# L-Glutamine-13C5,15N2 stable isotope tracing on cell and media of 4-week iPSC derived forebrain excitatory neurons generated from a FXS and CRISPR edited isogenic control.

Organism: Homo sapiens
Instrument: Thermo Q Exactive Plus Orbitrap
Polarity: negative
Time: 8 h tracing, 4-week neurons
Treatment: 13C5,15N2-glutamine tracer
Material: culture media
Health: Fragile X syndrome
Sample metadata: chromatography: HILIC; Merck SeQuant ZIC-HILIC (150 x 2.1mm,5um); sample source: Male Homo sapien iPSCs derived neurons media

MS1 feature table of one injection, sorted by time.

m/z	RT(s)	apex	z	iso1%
369.121	434	2.4e5	1	13
182.824	434	2.3e5	-	-
254.882	434	2.0e5	-	-
103.002	434	1.8e5	-	-
328.169	434	1.3e5	-	-
117.019	435	9.3e5	-	-
104.024	435	7.5e5	-	-
151.062	435	5.9e5	-	-
255.100	435	4.7e5	-	-
230.105	435	4.6e5	-	-
143.035	435	4.5e5	-	-
325.095	435	4.2e5	-	-
229.084	435	3.8e5	-	-
97.003	435	3.7e5	-	-
79.029	435	3.7e5	-	-
232.084	435	3.5e5	-	-
189.041	435	3.3e5	-	-
227.105	435	3.3e5	-	-
223.074	435	3.3e5	-	-
209.934	435	3.0e5	-	-
168.041	435	2.9e5	-	-
257.116	435	2.8e5	-	-
244.084	435	2.8e5	-	-
141.020	435	2.8e5	-	-
212.057	435	2.8e5	-	-
174.041	435	2.6e5	-	-
227.069	435	2.6e5	-	-
267.100	435	2.6e5	-	-
106.036	435	2.4e5	-	-
134.054	435	2.4e5	-	-
246.100	435	2.4e5	-	-
123.038	435	2.3e5	-	-
197.058	435	2.3e5	-	-
176.065	435	2.3e5	-	-
258.100	435	2.2e5	-	-
231.100	435	2.2e5	-	-
106.044	435	2.1e5	-	-
163.051	435	2.1e5	-	-
215.068	435	2.0e5	-	-
234.100	435	2.0e5	-	-
